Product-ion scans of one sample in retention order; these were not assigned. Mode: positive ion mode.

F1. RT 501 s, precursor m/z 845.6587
>30% | 184.0724; 787.6049
5-30% | 786.6189; 837.6820; 838.6647
<5% | 185.0750; 654.6003; 655.6097; 683.6550; 683.6833; 778.6122; 779.6055; 786.5804; 787.6901; 815.5812; 815.6925; 838.6956; 839.6664

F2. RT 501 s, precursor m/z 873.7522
>30% | 815.6985
5-30% | 184.0741; 873.7491
<5% | 797.6809

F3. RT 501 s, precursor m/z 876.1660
>30% | 184.0736; 817.7121; 837.6828; 838.6785; 846.1638
5-30% | 529.8463; 654.6287; 655.6225; 778.6032; 795.5698; 815.6367; 816.0599; 816.5983; 816.6216; 816.6761; 816.7025; 817.7650; 818.6718

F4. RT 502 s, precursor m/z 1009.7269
>30% | 815.6978
5-30% | 184.0735; 1009.7236

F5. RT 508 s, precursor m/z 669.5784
>30% | 59.0628; 369.3577
5-30% | 116.9718; 195.0435; 606.6235; 667.3976

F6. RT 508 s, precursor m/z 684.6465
>30% | 666.6359; 684.6435
5-30% | 422.3954; 648.6342
<5% | 59.0626; 88.0772; 280.2589; 281.2450; 282.2823; 298.2707; 316.2852; 334.2950; 341.2993; 355.0641; 368.3913; 490.4167; 537.4984; 630.5812

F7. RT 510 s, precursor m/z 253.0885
>30% | 59.0634; 116.9686; 195.0366
5-30% | 134.9790; 253.0893
<5% | 88.9380; 114.9531; 152.9901

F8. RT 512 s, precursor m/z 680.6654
>30% | 680.6614
5-30% | 59.0632; 381.2974; 383.3161; 409.3314; 547.4714; 575.4993; 604.6005; 663.4501
<5% | 264.2684; 407.3174; 435.3472; 495.2640; 551.3311; 607.3879; 662.6411; 670.6044; 678.4935

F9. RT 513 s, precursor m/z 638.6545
>30% | 339.2914; 603.5350; 638.6462
5-30% | 59.0634; 337.2770; 565.2303; 621.3026
<5% | 247.2467; 265.2535; 311.3169; 313.2697; 338.2988; 341.3072; 429.3708; 565.2621; 620.6369; 620.6617; 621.5428

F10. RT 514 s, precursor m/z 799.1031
>30% | 217.0177; 411.0454; 605.0690
5-30% | 587.0562; 799.1033
<5% | 184.0725; 393.0345; 409.7357; 781.0784; 781.1078

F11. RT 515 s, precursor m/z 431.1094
>30% | 195.0362; 237.0833
5-30% | 116.9685; 431.1110
<5% | 134.9778; 166.0928; 413.1006

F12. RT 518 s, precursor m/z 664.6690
>30% | 664.6681
5-30% | 59.0628; 646.6404
<5% | 266.2805; 278.2820; 279.2866; 280.2900; 297.3022; 339.2989; 552.3273; 588.5922; 606.6113; 608.3828; 628.6232; 629.5330; 629.5537; 647.5453; 662.5197

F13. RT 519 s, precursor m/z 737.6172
>30% | 737.6069
5-30% | 262.2560; 579.5404; 620.6122; 632.6279; 638.6550; 650.6294; 650.6824; 655.6129; 684.5576; 702.5649; 702.5897; 720.5742
<5% | 59.0622; 432.2837; 579.5101; 630.6437; 638.6180

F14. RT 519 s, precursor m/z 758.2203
>30% | 758.2186
5-30% | 184.0722; 281.0513; 341.0193; 355.0712; 415.0351; 429.0892; 503.1048
<5% | 147.0655; 207.0346; 221.0849; 266.9973; 295.0989; 299.0588; 326.9638; 359.0251; 563.0682; 741.5231

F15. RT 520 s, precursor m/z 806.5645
>30% | 806.5612
5-30% | 184.0733; 746.5953
<5% | 430.3457; 432.3510; 507.4038; 519.4352; 521.4559; 533.4139; 533.4387; 535.4391; 547.4630; 589.4678; 623.4932; 743.4688; 747.4818; 747.5903; 789.7522

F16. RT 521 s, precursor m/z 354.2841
>30% | 103.0758; 175.1339; 354.2838
5-30% | 59.0517; 87.0458; 119.0723; 163.1343; 232.9780; 233.9826; 294.0007
<5% | 116.9667; 119.0825; 195.0338; 271.9367; 273.2695; 294.9100; 294.9294; 337.2192

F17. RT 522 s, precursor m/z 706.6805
>30% | 706.6779
5-30% | 59.0626; 407.3155; 409.3324; 411.3469; 433.3327; 547.4712; 573.4873; 601.5182
<5% | 261.2221; 383.3127; 385.3433; 435.3441; 545.4572; 630.6187; 648.6352; 689.5729; 690.6218

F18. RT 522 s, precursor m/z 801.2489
>30% | 184.0730; 801.2440
5-30% | 59.0633; 195.0352; 217.0165; 218.0203; 219.0188; 411.0473; 412.0445; 412.0667; 413.0578; 587.0558; 589.0596; 607.0736; 642.6722; 658.6213; 740.9971; 799.0851

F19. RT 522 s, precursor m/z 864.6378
>30% | 670.6119
5-30% | 184.0748; 195.0399; 760.5656
<5% | 217.0248; 259.0700; 659.5926; 672.6215; 681.6135; 723.6596; 782.5637; 782.5960; 804.5043; 805.6376; 806.5640; 806.5933; 810.5984; 829.6893

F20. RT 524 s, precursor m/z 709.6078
>30% | 709.6029
5-30% | 59.0623; 435.3332; 436.3296; 579.5837; 651.6402
<5% | 60.0664; 177.1170; 217.0163; 412.3602; 515.2610; 575.5052

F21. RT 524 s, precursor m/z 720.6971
>30% | 720.6915
5-30% | 59.0627; 579.5267
<5% | 184.0689; 264.2578; 327.2906; 368.1933; 369.3507; 369.3831; 579.5648; 605.5424; 644.6399; 644.6675; 662.6431; 685.5834; 703.5760; 703.5873; 718.3839

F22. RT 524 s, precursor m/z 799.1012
>30% | 217.0178; 411.0462; 605.0750
5-30% | 587.0516; 799.1013
<5% | 393.0344; 781.0725

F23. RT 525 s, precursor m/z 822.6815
>30% | 523.3978; 603.5258; 658.6027
5-30% | 184.0744; 523.4604; 525.4136; 549.4170; 575.5036; 577.5314; 681.6259; 745.6120; 760.5775; 762.5831; 762.6262; 763.5768; 773.6254; 787.6526; 805.6509

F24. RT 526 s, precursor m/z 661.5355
>30% | 661.5339
<5% | 383.3163; 405.2905; 411.3478; 461.3444; 467.4041; 643.6270; 659.4392; 659.4763

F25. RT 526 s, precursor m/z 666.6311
>30% | 648.6305; 666.6298
5-30% | 252.2687; 264.2691; 339.2850; 367.3228; 369.3525; 630.6171; 631.5699
<5% | 282.2787; 311.2975; 365.3041; 384.3776; 384.3959; 551.5164; 618.6404; 649.5568; 649.6478

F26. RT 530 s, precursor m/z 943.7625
>30% | 943.7616
<5% | 59.0627; 195.0351; 429.3816; 446.3627; 463.3888; 575.4874; 782.6055; 808.5913; 839.4894; 858.5905; 865.7084; 880.5963; 880.6208; 881.5910; 883.5742; 885.7167; 899.6617

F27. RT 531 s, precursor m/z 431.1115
>30% | 195.0355; 237.0830
5-30% | 116.9686; 431.1140
<5% | 134.9776; 152.9869; 167.0732

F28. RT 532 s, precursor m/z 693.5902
>30% | 693.5927
5-30% | 59.0652; 635.5219; 635.5484; 635.6182
<5% | 195.0365; 283.2859; 341.3288; 395.3497; 409.3195; 521.4610; 549.4860; 578.4005; 579.5381

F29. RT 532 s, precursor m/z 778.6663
>30% | 743.6196; 778.6596
5-30% | 100.1126; 221.0484; 473.3285; 489.3433; 547.4711; 761.6359
<5% | 237.0458; 461.2985; 491.3434; 505.2827; 519.4407; 577.5262; 701.5947; 713.5732; 718.5678; 760.6321

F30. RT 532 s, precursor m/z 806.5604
>30% | 806.5605
5-30% | 184.0724
<5% | 313.2708; 461.3561; 507.3945; 507.4168; 533.4121; 549.4779; 623.5043; 706.4319; 721.4937; 743.4382; 746.5543; 747.4894; 748.6055; 771.5486; 772.5378; 789.6677

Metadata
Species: Homo sapiens
Sample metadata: clinical group: treatment-resistant depression; time: about 3 weeks, before tenth ECT; material: blood plasma; treatment: electroconvulsive therapy; method: QTOF positive mode
Title: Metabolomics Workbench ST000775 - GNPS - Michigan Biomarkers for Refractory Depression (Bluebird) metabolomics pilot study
